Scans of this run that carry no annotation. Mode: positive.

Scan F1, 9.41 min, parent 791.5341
|m/z|Height|
|:---|:---|
|791.5367|100|
|764.8610|16|
|768.5346|13|
|789.0571|11|
|226.9474|10|
|789.5330|8|
|789.5782|8|
|765.5212|7|
|765.2023|6|
|158.9685|6|
|216.9258|5|
|747.4876|5|
|787.5322|5|
|488.8991|5|
|420.8910|4|
|741.0735|4|
|765.0018|4|
|511.0086|4|
|90.9728|4|
|158.1251|4|
|331.2386|4|
|769.0388|4|
|769.5311|3|
|787.1744|3|
|565.6459|3|
|157.1250|3|
|787.8027|3|
|488.7780|3|

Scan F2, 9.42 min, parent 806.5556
|m/z|Height|
|:---|:---|
|806.5583|100|
|226.9497|11|
|782.8708|11|
|802.6121|10|
|430.9079|9|
|803.6150|8|
|158.9631|7|
|804.5176|7|
|783.8776|6|
|786.0325|6|
|804.5596|5|
|764.5125|5|
|150.1245|5|
|498.9019|5|
|802.8824|4|
|760.5480|4|
|804.6421|4|
|696.7452|3|
|365.1244|3|
|787.3156|3|
|783.2045|3|
|301.1669|3|
|720.5467|3|
|735.4962|3|
|727.9951|3|
|497.0518|3|
|623.0545|3|
|771.3201|3|

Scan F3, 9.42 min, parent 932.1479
|m/z|Height|
|:---|:---|
|932.1511|100|
|902.6242|67|
|930.6322|41|
|903.1229|36|
|903.6323|29|
|226.9515|19|
|904.1317|8|
|930.1532|6|
|929.1760|6|
|901.6141|5|
|902.0925|5|
|928.6628|5|
|880.6186|5|
|184.8878|4|
|496.3379|4|
|285.0040|4|
|488.8670|4|
|881.6280|4|
|216.9232|3|
|924.1674|3|
|927.6810|3|
|158.9645|3|
|430.9106|3|
|902.4797|3|
|929.7286|3|
|284.8135|3|
|587.5616|3|
|420.7985|3|

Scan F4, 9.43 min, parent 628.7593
|m/z|Height|
|:---|:---|
|628.7601|100|
|609.4117|16|
|609.7443|14|
|226.9480|9|
|610.0851|4|
|186.1270|3|
|626.4090|3|
|90.9759|3|
|389.2504|3|
|625.4069|3|
|267.1739|2|
|233.1751|2|
|81.0313|2|
|247.8275|2|
|158.9665|2|
|561.3603|2|
|595.6831|2|
|352.8129|2|
|626.3484|2|
|267.8438|2|
|326.8719|1|
|227.9495|1|
|600.5441|1|

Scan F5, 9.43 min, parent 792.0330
|m/z|Height|
|:---|:---|
|792.0334|100|
|226.9493|11|
|769.0380|8|
|790.0482|7|
|768.5265|7|
|789.0494|7|
|789.5560|7|
|756.4899|7|
|765.1898|5|
|90.9744|4|
|243.9428|4|
|765.8408|4|
|789.9284|4|
|788.5410|4|
|265.9508|4|
|770.5307|4|
|295.2226|3|
|217.0437|3|
|157.1205|3|
|206.1402|3|
|775.5015|3|
|764.8593|3|
|321.8649|3|
|322.2234|3|
|747.4883|3|
|128.9589|3|
|547.1199|3|
|788.3402|3|

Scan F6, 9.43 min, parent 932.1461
|m/z|Height|
|:---|:---|
|932.1443|100|
|930.6316|39|
|902.6210|22|
|903.1216|18|
|903.6283|12|
|226.9522|10|
|929.1692|9|
|929.6698|7|
|901.5942|6|
|158.9615|6|
|902.0944|5|
|929.6077|4|
|216.9271|3|
|587.5454|3|
|930.1395|3|
|670.4929|3|
|505.3309|3|
|928.6593|2|
|430.9138|2|
|901.7693|2|
|679.4687|2|
|928.5915|2|
|928.1051|2|
|588.5319|2|
|904.1213|2|
|879.1097|2|
|365.1373|2|
|90.9763|2|

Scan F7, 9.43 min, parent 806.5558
|m/z|Height|
|:---|:---|
|806.5544|100|
|226.9512|20|
|362.9202|11|
|783.5325|10|
|158.9635|9|
|783.2056|8|
|783.8721|8|
|782.8599|7|
|803.6188|6|
|784.5558|6|
|802.5365|5|
|803.5477|5|
|803.1843|4|
|498.8944|4|
|157.1276|4|
|804.5925|4|
|784.2094|4|
|430.9076|3|
|804.0808|3|
|625.4866|3|
|563.3487|3|
|764.8412|3|
|81.0329|3|
|802.5895|3|
|802.6431|3|
|346.7885|3|
|764.1804|3|
|408.7651|3|

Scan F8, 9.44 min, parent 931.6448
|m/z|Height|
|:---|:---|
|931.6432|100|
|902.6228|12|
|903.1327|7|
|226.9538|6|
|929.6721|5|
|902.1011|5|
|903.6304|4|
|901.5966|4|
|929.1559|3|
|928.6404|3|
|930.1241|3|
|117.0906|2|
|880.6067|2|
|908.1245|2|
|737.5018|2|
|844.0460|2|
|904.1198|2|
|158.9626|2|
|186.1244|1|
|903.7078|1|
|352.7968|1|
|679.4575|1|
|909.5898|1|
|90.9772|1|
|389.2491|1|
|563.4050|1|
|928.6956|1|
|879.5905|1|

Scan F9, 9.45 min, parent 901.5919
|m/z|Height|
|:---|:---|
|901.5980|100|
|878.5996|10|
|226.9481|10|
|899.6241|9|
|899.1224|9|
|879.0941|9|
|880.6133|6|
|430.9144|4|
|899.2754|4|
|880.1049|4|
|879.6012|4|
|362.9222|3|
|880.2698|3|
|898.9468|3|
|899.9426|3|
|587.5544|3|
|880.9603|3|
|588.5491|3|
|899.4556|3|
|679.4664|3|
|81.0306|3|
|898.6736|2|
|563.3824|2|
|795.5514|2|
|872.5792|2|
|184.8851|2|
|273.1928|2|
|891.6128|2|

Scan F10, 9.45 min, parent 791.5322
|m/z|Height|
|:---|:---|
|791.5361|100|
|764.8586|17|
|226.9502|15|
|765.5297|12|
|768.5330|11|
|789.5523|11|
|769.0385|11|
|789.0678|10|
|216.9229|9|
|177.1177|6|
|99.0813|6|
|765.1898|6|
|787.5494|4|
|157.1208|4|
|184.8917|4|
|624.8416|4|
|764.5186|4|
|747.4877|4|
|769.5239|4|
|718.4722|4|
|756.4501|4|
|757.0176|4|
|556.8480|4|
|789.6426|3|
|352.8947|3|
|600.3085|3|
|284.8979|3|
|697.8806|3|

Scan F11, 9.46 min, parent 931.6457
|m/z|Height|
|:---|:---|
|931.6458|100|
|902.1033|5|
|902.6069|5|
|929.1651|5|
|903.1166|5|
|929.6667|4|
|901.5970|4|
|226.9492|3|
|362.9251|2|
|903.6351|1|
|928.6381|1|
|928.1574|1|
|679.4653|1|
|621.4026|1|
|389.2607|1|
|505.3474|1|
|737.5131|1|
|879.1040|1|
|909.6118|1|
|878.5777|1|
|216.9212|1|
|184.8875|1|
|910.6162|1|
|927.7015|1|
|928.9885|1|
|252.8776|1|
|928.7338|1|
|587.5447|1|

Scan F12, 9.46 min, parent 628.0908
|m/z|Height|
|:---|:---|
|628.0903|100|
|226.9494|24|
|158.9649|15|
|342.2178|11|
|609.7419|10|
|216.9211|10|
|445.2801|9|
|267.1793|9|
|90.9776|9|
|505.3309|8|
|325.2202|7|
|447.2828|7|
|563.3794|7|
|626.4318|7|
|626.4650|7|
|621.4153|6|
|496.3205|6|
|409.2675|6|
|609.4189|6|
|380.4591|6|
|186.1219|5|
|287.1939|5|

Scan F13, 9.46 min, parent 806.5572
|m/z|Height|
|:---|:---|
|806.5565|100|
|226.9510|16|
|783.1938|11|
|802.6169|10|
|804.0826|9|
|158.9639|7|
|498.8954|6|
|803.6103|5|
|784.2012|5|
|783.8964|5|
|804.5775|5|
|362.9199|5|
|430.9112|5|
|803.5576|5|
|365.1424|4|
|783.5325|4|
|795.7556|4|
|771.4971|3|
|779.6083|3|
|737.5167|3|
|763.5081|3|
|200.9543|2|
|739.1526|2|
|793.9871|2|
|479.3861|2|
|712.3052|2|
|779.8357|2|
|804.2481|2|

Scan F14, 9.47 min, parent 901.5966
|m/z|Height|
|:---|:---|
|901.5986|100|
|899.6234|9|
|879.0958|7|
|899.1261|6|
|878.5970|4|
|879.5859|2|
|899.2832|2|
|226.9475|2|
|158.9659|2|
|849.5769|2|
|880.6183|2|
|430.9130|2|
|880.2802|1|
|898.9390|1|
|880.1144|1|
|898.6468|1|
|87.0434|1|
|880.9279|1|
|302.2021|1|
|880.0803|1|
|587.5589|1|
|566.8849|1|
|362.9238|1|
|897.6477|1|
|258.1593|1|
|850.5797|1|
|331.2249|1|
|498.8915|1|

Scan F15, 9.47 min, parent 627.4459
|m/z|Height|
|:---|:---|
|505.3343|100|
|117.0916|95|
|215.1484|73|
|608.7297|73|
|380.2482|68|
|447.2937|68|
|622.4248|66|
|226.9470|60|
|621.4173|60|
|609.7451|57|
|561.3612|56|
|158.9651|51|
|389.2523|50|
|625.4180|49|
|624.4244|45|
|305.8647|43|
|81.0328|42|
|331.2178|42|
|325.2152|41|

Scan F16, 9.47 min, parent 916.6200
|m/z|Height|
|:---|:---|
|916.6233|100|
|893.6196|14|
|226.9547|13|
|273.1866|11|
|914.6428|11|
|894.1050|9|
|894.6221|9|
|737.4988|9|
|158.9633|8|
|913.6450|7|
|913.6084|7|
|914.1626|7|
|157.1248|6|
|117.0898|5|
|795.5389|5|
|789.9879|5|
|912.6309|5|
|563.3799|5|
|505.3315|5|
|159.1384|5|
|390.2667|4|
|785.5911|4|
|852.5758|4|
|175.1316|4|
|897.2275|4|
|430.9130|4|
|583.8849|4|
|198.1256|4|

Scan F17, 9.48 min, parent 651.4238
|m/z|Height|
|:---|:---|
|337.1059|100|
|628.7615|61|
|629.0925|52|
|629.4287|24|
|629.7651|14|
|338.1029|14|
|648.4457|11|
|628.4274|11|
|649.4485|10|
|628.0862|8|
|648.1016|7|
|647.7453|5|
|630.0909|5|
|338.0660|5|
|563.3654|5|
|337.0474|4|
|184.8889|4|
|649.4054|4|
|648.7504|4|
|226.9559|4|
|447.9088|3|
|604.7811|3|
|609.4462|3|
|647.4299|3|
|649.7871|3|
|651.4270|3|
|633.3713|3|
|158.9610|3|

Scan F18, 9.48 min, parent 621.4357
|m/z|Height|
|:---|:---|
|619.0797|100|
|618.7463|83|
|619.3644|50|
|619.4094|43|
|619.7546|23|
|81.0320|20|
|302.2123|17|
|409.2661|16|
|226.9543|14|
|618.0710|12|
|186.1237|11|
|214.1337|9|
|216.9234|8|
|115.0753|8|
|244.1669|8|
|206.1381|8|
|618.3997|8|
|573.3578|7|
|267.1724|7|
|273.1770|7|
|467.3085|7|
|218.9188|7|
|342.2293|7|
|495.3232|7|
|351.7246|7|
|467.7997|7|
|553.3698|6|
|438.2907|6|

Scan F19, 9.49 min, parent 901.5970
|m/z|Height|
|:---|:---|
|901.5998|100|
|899.6211|11|
|899.1216|8|
|878.5982|6|
|879.0994|5|
|879.6031|4|
|226.9515|2|
|87.0451|2|
|898.9371|2|
|899.9499|2|
|880.6030|2|
|203.1277|1|
|566.8873|1|
|880.0998|1|
|430.9086|1|
|880.2822|1|
|101.0948|1|
|850.0863|1|
|881.2723|1|
|898.6575|1|
|498.8949|1|
|899.2787|1|
|880.9611|1|
|856.0919|1|
|872.5823|1|
|81.0319|1|
|362.9238|1|
|258.1595|1|

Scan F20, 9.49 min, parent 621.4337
|m/z|Height|
|:---|:---|
|619.0812|100|
|618.7452|69|
|619.4053|38|
|619.3690|23|
|618.4083|16|
|619.7529|13|
|267.1742|9|
|621.4296|9|
|302.2086|8|
|186.1233|8|
|438.2870|8|
|467.3106|8|
|505.3371|7|
|409.2682|7|
|158.9674|7|
|438.7931|7|
|617.9021|7|
|215.1433|7|
|603.4158|7|
|99.0829|7|
|247.8322|6|
|496.3309|6|
|226.9510|6|
|228.8130|6|
|157.1198|6|
|247.1603|6|
|184.8910|6|
|447.2888|6|

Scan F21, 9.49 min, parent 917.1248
|m/z|Height|
|:---|:---|
|917.1223|100|
|915.6104|17|
|226.9506|13|
|894.1197|10|
|893.6218|10|
|447.2978|6|
|505.3344|5|
|679.4563|5|
|864.5904|4|
|914.1375|4|
|915.1432|4|
|894.6246|4|
|175.1268|4|
|789.9802|4|
|621.4186|4|
|737.4949|3|
|914.6471|3|
|389.2319|3|
|914.6710|3|
|301.1999|3|
|895.1208|3|
|329.2021|3|
|865.0854|3|
|913.6511|3|
|864.0928|3|
|157.1170|3|
|448.2507|3|
|796.5310|3|

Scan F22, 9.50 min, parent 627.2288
|m/z|Height|
|:---|:---|
|226.9955|100|
|244.2124|92|
|247.8774|81|
|186.1577|78|
|621.5386|77|
|267.2277|75|
|505.4308|69|
|447.3744|60|
|380.3222|52|
|157.1357|51|
|117.1121|50|
|563.4844|47|
|81.0474|47|
|99.0984|44|
|286.9117|44|
|175.1689|42|
|302.2696|42|
|233.2177|40|
|409.3468|39|
|496.9203|36|
|215.1846|35|
|467.4038|33|
|273.7396|32|
|625.6115|32|

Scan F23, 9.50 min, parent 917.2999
|m/z|Height|
|:---|:---|
|917.2993|100|
|915.7856|13|
|894.2826|9|
|893.7831|8|
|447.3747|7|
|737.6456|7|
|226.9944|6|
|621.5316|6|
|914.8127|6|
|915.3243|5|
|914.3236|5|
|505.4391|4|
|854.7590|4|
|273.2332|4|
|175.1651|4|
|302.2655|4|
|679.5837|4|
|894.7885|4|
|133.1186|3|
|561.4674|3|
|795.7016|3|
|186.1604|3|
|371.3095|3|
|506.4396|3|
|790.1472|3|
|563.4607|3|
|117.1098|3|
|87.0599|3|

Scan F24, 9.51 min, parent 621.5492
|m/z|Height|
|:---|:---|
|619.1970|100|
|618.8634|79|
|619.5325|61|
|619.4890|35|
|619.8684|24|
|117.1130|17|
|389.3211|15|
|81.0473|13|
|267.2337|13|
|157.1362|12|
|215.1827|11|
|505.4366|11|
|447.3833|10|
|621.5443|10|
|618.2005|10|
|467.3997|10|
|618.5175|8|
|286.9143|8|
|603.5164|7|
|247.8799|7|
|563.4846|7|
|496.9279|6|
|175.1648|6|
|216.9591|6|
|226.9944|6|
|525.4525|6|
|186.1548|6|
|99.0985|6|

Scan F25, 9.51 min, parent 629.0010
|m/z|Height|
|:---|:---|
|629.0018|100|
|117.1359|1|
|227.0387|1|
|247.9266|1|
|186.1943|1|
|267.2809|1|
|447.4635|1|
|273.2906|1|
|380.3912|1|
|627.3469|1|
|621.6595|1|
|409.4216|1|
|505.5255|1|
|563.5955|1|
|438.4575|1|

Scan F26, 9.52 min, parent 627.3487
|m/z|Height|
|:---|:---|
|247.9234|100|
|267.2799|99|
|215.2282|93|
|621.6546|92|
|313.3158|91|
|505.5311|88|
|389.3997|84|
|447.4642|82|
|227.0363|79|
|563.5949|70|
|186.1953|67|
|622.6555|65|
|305.9860|59|
|325.3457|58|
|409.4205|54|
|331.3408|53|
|117.1369|48|
|344.6974|45|
|364.0459|45|
|439.4649|45|
|467.9847|44|

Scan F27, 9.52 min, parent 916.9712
|m/z|Height|
|:---|:---|
|916.9747|100|
|894.4623|8|
|894.9762|8|
|227.0364|6|
|893.9637|5|
|447.4674|5|
|914.9958|4|
|795.8595|4|
|117.1386|3|
|621.6565|3|
|505.5371|3|
|389.3955|3|
|853.9101|3|
|302.3214|3|
|563.5994|3|
|914.4843|3|
|679.7388|3|
|115.1192|3|
|159.1996|2|
|864.9134|2|
|159.0217|2|
|737.7894|2|
|255.2566|2|
|273.2838|2|
|911.9692|2|
|912.9661|2|
|363.0679|2|
|779.9263|2|

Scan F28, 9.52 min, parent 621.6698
|m/z|Height|
|:---|:---|
|619.3151|100|
|618.9818|76|
|619.6473|59|
|619.9844|29|
|619.6028|26|
|389.4025|15|
|447.4669|13|
|157.1637|12|
|505.5330|12|
|117.1359|12|
|409.9255|12|
|267.2790|11|
|351.3596|11|
|467.4842|10|
|563.5900|10|
|247.9293|9|
|175.1989|8|
|438.4611|8|
|273.2908|8|
|526.0605|8|
|621.6633|7|
|466.4702|7|
|186.1938|7|
|248.2567|6|
|618.1479|6|
|282.2999|6|
|525.5540|6|
|118.1399|6|

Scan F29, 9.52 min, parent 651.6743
|m/z|Height|
|:---|:---|
|629.0023|100|
|629.3371|91|
|337.2339|70|
|629.6707|49|
|630.0085|26|
|338.2395|13|
|628.6663|10|
|628.3329|8|
|649.6953|7|
|648.7028|7|
|630.3307|5|
|628.6155|5|
|227.0373|4|
|648.3571|4|
|630.6784|4|
|629.5345|4|
|448.0679|3|
|649.6346|3|
|629.8060|3|
|630.1418|3|
|648.6475|2|
|629.1993|2|
|283.0867|2|
|339.2390|2|
|294.8577|2|
|631.7413|2|
|136.9483|2|
|630.2797|2|

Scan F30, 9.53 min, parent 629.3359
|m/z|Height|
|:---|:---|
|629.3358|100|
|247.9244|2|
|267.2814|1|
|186.1958|1|
|505.5248|1|
|117.1355|1|
|627.6835|1|
|621.6561|1|
|215.2295|1|
|447.4632|1|
|563.5934|1|
|81.0612|1|
|248.2607|1|
|286.9719|1|
|175.2001|1|
|545.5797|1|
|627.3459|1|

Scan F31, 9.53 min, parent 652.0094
|m/z|Height|
|:---|:---|
|629.0001|100|
|337.2349|82|
|629.3373|77|
|629.6675|74|
|630.0054|28|
|628.3316|11|
|338.2365|10|
|630.3308|7|
|648.6824|6|
|628.6663|5|
|649.6893|5|
|227.0391|4|
|648.3592|3|
|629.8552|3|
|648.0007|2|
|628.9232|2|
|264.9699|2|
|320.8710|2|
|648.7484|2|
|448.0891|2|
|553.3108|2|
|467.3951|2|
|621.6725|2|
|627.6459|2|
|630.6891|2|
|648.9930|2|
|570.6049|2|
|315.1540|2|

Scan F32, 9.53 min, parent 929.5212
|m/z|Height|
|:---|:---|
|929.5236|100|
|563.5941|38|
|737.7781|25|
|679.7272|25|
|389.4016|24|
|621.6564|24|
|795.8420|20|
|853.9140|19|
|505.5295|19|
|901.9484|18|
|911.9680|14|
|792.8917|13|
|331.3371|13|
|561.5750|13|
|912.9710|13|
|503.5128|13|
|738.7750|12|
|157.1822|11|
|215.2250|11|
|363.0703|11|
|854.9106|10|
|233.2629|10|
|227.0385|10|
|902.4400|9|
|117.1370|9|
|680.7138|9|
|796.8467|9|
|447.4553|9|

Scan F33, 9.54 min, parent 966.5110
|m/z|Height|
|:---|:---|
|932.0020|100|
|932.5031|95|
|933.0087|41|
|933.5062|25|
|933.9979|8|
|227.0390|7|
|930.9882|6|
|931.4941|5|
|966.5027|5|
|932.8722|3|
|931.8642|3|
|201.0297|2|
|896.0350|2|
|934.5228|2|
|932.3542|2|
|363.0625|2|
|933.3644|2|
|431.0823|2|
|337.2314|2|
|932.7098|2|
|933.4250|2|
|934.5712|1|
|943.4932|1|
|577.6329|1|
|945.0162|1|
|213.1908|1|
|963.9792|1|
|228.0431|1|

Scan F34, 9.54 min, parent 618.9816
|m/z|Height|
|:---|:---|
|618.9811|100|
|380.3948|31|
|389.4022|24|
|247.9230|22|
|496.5129|17|
|244.2605|15|
|175.1983|15|
|273.2896|14|
|447.4681|14|
|438.9615|14|
|233.2605|14|
|467.4983|14|
|563.5931|14|
|302.3237|13|
|117.1364|13|
|157.1608|13|
|186.1898|12|
|227.0353|12|
|99.1204|11|
|505.5216|11|
|409.4210|11|
|554.5767|11|
|228.9093|10|
|574.6066|10|
|215.2298|10|
|379.8770|9|
|157.1818|9|
|615.8005|9|

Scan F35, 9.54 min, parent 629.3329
|m/z|Height|
|:---|:---|
|629.3344|100|
|247.9236|1|
|447.4637|1|
|621.6516|1|
|267.2785|1|
|186.1927|1|
|305.9912|1|
|244.2582|1|
|389.3976|1|
|227.0371|1|
|627.3480|1|
|563.5909|1|
|117.1342|1|
|325.3441|1|
|505.5254|1|

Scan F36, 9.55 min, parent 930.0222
|m/z|Height|
|:---|:---|
|930.0240|100|
|792.8978|41|
|563.5903|27|
|737.7807|24|
|447.4631|21|
|505.5257|21|
|621.6578|19|
|679.7170|19|
|853.9108|18|
|793.9040|15|
|227.0394|14|
|901.9484|14|
|503.5064|14|
|213.1905|13|
|795.8508|13|
|622.6631|12|
|389.3967|11|
|735.7639|10|
|117.1337|10|
|175.2007|10|
|796.8575|9|
|854.9114|9|
|881.2704|9|
|331.3409|9|
|911.9908|9|
|101.1362|8|
|233.2623|8|
|445.4428|8|

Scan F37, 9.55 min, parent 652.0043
|m/z|Height|
|:---|:---|
|629.3351|100|
|629.0002|92|
|629.6732|56|
|337.2319|56|
|338.2371|20|
|630.0125|16|
|630.3345|12|
|628.3315|10|
|648.6907|9|
|628.9226|6|
|227.0380|6|
|648.3461|5|
|339.2380|5|
|649.7157|5|
|629.2214|3|
|649.0380|3|
|363.0636|3|
|647.7042|3|
|628.6655|2|
|649.3497|2|
|630.6817|2|
|629.0792|2|
|631.4088|2|
|500.4016|2|
|159.0227|2|
|91.0106|2|
|605.1286|2|
|648.6251|2|

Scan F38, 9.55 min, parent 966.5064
|m/z|Height|
|:---|:---|
|932.0015|100|
|932.5024|99|
|933.0006|56|
|933.5003|24|
|227.0370|15|
|934.0084|8|
|930.9860|6|
|932.3680|4|
|934.5328|3|
|931.5126|2|
|931.4636|2|
|962.5018|2|
|931.7219|2|
|932.1069|2|
|930.8581|2|
|933.3889|2|
|567.0972|2|
|845.9434|2|
|932.1559|2|
|964.9820|2|
|963.9770|2|
|166.1898|2|
|843.4469|2|
|853.8188|2|
|961.9226|2|
|240.0517|1|
|350.6751|1|
|926.2014|1|

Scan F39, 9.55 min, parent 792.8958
|m/z|Height|
|:---|:---|
|792.8975|100|
|227.0385|6|
|217.0010|4|
|788.8386|4|
|747.7735|3|
|774.1678|2|
|353.0258|2|
|768.8123|2|
|789.8617|2|
|295.0530|2|
|421.0370|2|
|284.9212|2|
|320.9969|2|
|743.1387|2|
|363.0625|2|
|489.0520|2|
|376.3969|1|
|617.6646|1|
|789.9662|1|
|681.7484|1|
|722.9024|1|
|731.5650|1|
|769.3339|1|
|790.9037|1|
|482.5049|1|
|184.9556|1|
|243.0246|1|
|748.2836|1|

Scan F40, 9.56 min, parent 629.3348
|m/z|Height|
|:---|:---|
|629.3350|100|
|267.2788|1|
|186.1958|1|
|505.5263|1|
|621.6524|1|
|389.4008|1|
|247.9260|1|
|627.3458|1|
|563.5902|1|
|99.1179|1|
|447.4591|1|
|215.2269|1|
|117.1347|1|
|227.0372|1|
|273.2875|1|
|627.6752|1|

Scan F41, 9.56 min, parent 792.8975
|m/z|Height|
|:---|:---|
|792.8982|100|
|227.0361|4|
|756.7923|4|
|309.1133|3|
|352.9402|3|
|482.5007|3|
|388.9928|3|
|776.0715|3|
|159.0208|3|
|747.7616|3|
|791.2196|3|
|764.8225|2|
|758.3057|2|
|217.0032|2|
|510.5135|2|
|790.8563|2|
|789.1508|2|
|762.8011|2|
|775.2109|2|
|706.0728|2|
|772.8036|2|
|790.9098|2|
|608.6424|2|
|91.0051|2|
|206.2279|2|
|665.3727|2|
|780.1312|2|
|790.0073|2|

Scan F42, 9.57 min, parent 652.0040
|m/z|Height|
|:---|:---|
|337.2322|100|
|629.3358|97|
|629.0012|93|
|629.6712|69|
|338.2352|27|
|630.0001|27|
|630.3427|12|
|648.6183|8|
|628.6539|6|
|648.6791|6|
|649.7334|5|
|649.0120|5|
|648.3551|4|
|649.6734|4|
|649.6211|3|
|339.2335|3|
|217.0054|3|
|448.0652|3|
|585.8537|3|
|648.5616|3|
|629.1927|3|
|395.3885|2|
|622.3586|2|
|227.0361|2|
|244.0310|2|
|247.9208|2|
|227.0127|2|
|628.3325|2|

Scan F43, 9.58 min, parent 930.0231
|m/z|Height|
|:---|:---|
|930.0232|100|
|795.8463|53|
|737.7833|49|
|679.7175|46|
|621.6558|40|
|792.8967|39|
|563.5812|35|
|505.5348|33|
|793.9128|32|
|854.9211|29|
|853.9127|29|
|227.0375|28|
|389.3964|25|
|117.1357|22|
|447.4638|22|
|908.4653|20|
|796.8647|20|
|445.4509|18|
|924.6511|17|
|371.3846|16|
|926.0040|16|
|928.5049|16|
|661.7082|16|
|503.5143|15|
|564.6012|15|
|678.7136|15|
|390.4011|14|
|738.7982|14|

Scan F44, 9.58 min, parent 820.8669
|m/z|Height|
|:---|:---|
|820.8718|100|
|227.0358|17|
|818.8934|12|
|818.3854|7|
|764.8127|6|
|797.8394|6|
|816.8834|6|
|101.1086|5|
|244.0341|5|
|798.3730|5|
|817.3630|5|
|800.3499|5|
|804.2452|5|
|736.5759|4|
|690.9067|4|
|429.9544|4|
|768.8209|4|
|451.1695|4|
|769.3293|4|
|769.8220|4|
|228.0348|4|
|757.3147|4|
|584.1064|3|
|765.4884|3|
|448.0735|3|
|333.2160|3|
|226.9648|3|
|363.0688|3|

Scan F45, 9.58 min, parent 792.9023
|m/z|Height|
|:---|:---|
|792.9013|100|
|227.0394|21|
|747.7734|7|
|216.9903|7|
|253.9734|5|
|489.0482|5|
|159.0286|5|
|625.0713|5|
|733.8319|5|
|788.8469|5|
|422.9879|5|
|308.9196|4|
|769.3318|4|
|252.9803|4|
|363.0521|4|
|690.7140|4|
|769.8404|4|
|790.9788|4|
|305.0135|4|
|774.1761|4|
|365.2834|4|
|630.7737|4|
|701.2495|3|
|220.9406|3|
|228.0403|3|
|789.7571|3|
|444.2840|3|
|625.7401|3|

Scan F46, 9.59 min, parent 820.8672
|m/z|Height|
|:---|:---|
|820.8696|100|
|798.8566|6|
|818.3900|6|
|818.9006|5|
|227.0345|5|
|797.8535|4|
|798.3622|4|
|628.9907|4|
|217.0046|3|
|764.1469|3|
|448.0695|3|
|816.8986|3|
|818.3477|3|
|448.9553|3|
|786.8607|3|
|818.9756|3|
|469.4947|3|
|320.9860|3|
|786.3137|2|
|799.3521|2|
|160.0211|2|
|421.0417|2|
|817.5125|2|
|758.8137|2|
|334.1606|2|
|675.0242|2|
|343.3506|2|
|735.3972|2|

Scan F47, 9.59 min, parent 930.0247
|m/z|Height|
|:---|:---|
|930.0255|100|
|795.8533|41|
|737.7770|37|
|563.5972|31|
|853.9113|29|
|447.4628|23|
|621.6572|21|
|227.0382|21|
|854.9120|20|
|389.4075|18|
|505.5234|17|
|796.8489|17|
|679.7234|17|
|907.9626|16|
|911.9748|16|
|908.9594|15|
|908.4657|14|
|273.2845|13|
|561.5707|13|
|739.7989|13|
|117.1342|12|
|793.8289|12|
|912.9871|11|
|331.3379|11|
|835.9023|11|
|794.8337|11|
|371.3796|10|
|313.3133|10|

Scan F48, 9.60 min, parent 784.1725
|m/z|Height|
|:---|:---|
|784.1745|100|
|227.0398|14|
|781.8352|13|
|782.1859|10|
|780.8171|9|
|781.5024|9|
|764.4746|8|
|87.0768|7|
|159.0228|6|
|782.5099|6|
|778.3500|6|
|781.8934|6|
|667.8657|5|
|257.2604|5|
|628.9951|5|
|765.1308|5|
|501.4718|4|
|762.8091|4|
|764.8284|4|
|780.4630|4|
|737.7939|4|
|345.3582|4|
|767.8028|4|
|779.8144|4|
|364.0465|4|
|184.9615|3|
|738.7962|3|
|768.8228|3|

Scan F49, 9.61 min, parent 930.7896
|m/z|Height|
|:---|:---|
|930.7990|100|
|621.5341|10|
|907.7863|10|
|563.4821|8|
|226.9926|8|
|908.2928|8|
|447.3760|7|
|928.8303|6|
|737.6484|6|
|928.3365|6|
|795.6993|6|
|389.3244|5|
|792.7506|5|
|908.7956|5|
|445.3613|5|
|679.5840|5|
|87.0600|4|
|564.4936|4|
|505.4327|4|
|911.7975|4|
|331.2659|4|
|117.1087|3|
|213.1544|3|
|793.7409|3|
|619.5187|3|
|273.2407|3|
|503.4091|3|
|927.7755|3|

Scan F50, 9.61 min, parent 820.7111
|m/z|Height|
|:---|:---|
|820.7078|100|
|226.9949|11|
|797.7054|8|
|818.2331|6|
|798.2019|6|
|515.9797|5|
|798.6963|5|
|786.1552|4|
|184.9240|4|
|777.1685|4|
|817.7258|4|
|816.7222|4|
|352.9561|3|
|817.6823|3|
|819.1726|3|
|687.1224|3|
|768.6829|3|
|818.7441|3|
|158.9912|3|
|799.7148|3|
|397.3363|3|
|513.7539|3|
|437.3723|2|
|746.1052|2|
|419.8449|2|
|750.5613|2|
|818.6818|2|
|563.4947|2|

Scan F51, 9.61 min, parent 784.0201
|m/z|Height|
|:---|:---|
|784.0222|100|
|781.6974|7|
|782.3725|7|
|87.0621|6|
|764.3207|6|
|782.0494|5|
|216.9645|4|
|226.9908|4|
|780.6632|3|
|782.4863|3|
|780.7331|3|
|233.2197|3|
|782.4455|3|
|781.5594|3|
|781.7779|3|
|388.9868|2|
|505.4382|2|
|773.1252|2|
|764.6749|2|
|780.3212|2|
|206.1784|2|
|765.0002|2|

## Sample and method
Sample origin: Homo sapiens
Instrument: maXis
Preparation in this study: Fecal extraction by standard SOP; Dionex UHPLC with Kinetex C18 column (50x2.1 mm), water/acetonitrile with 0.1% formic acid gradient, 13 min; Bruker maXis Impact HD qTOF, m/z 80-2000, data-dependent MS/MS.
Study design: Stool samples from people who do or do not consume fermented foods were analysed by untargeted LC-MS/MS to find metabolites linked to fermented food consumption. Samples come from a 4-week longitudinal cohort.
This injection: material: feces
Data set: Danone fermentation study
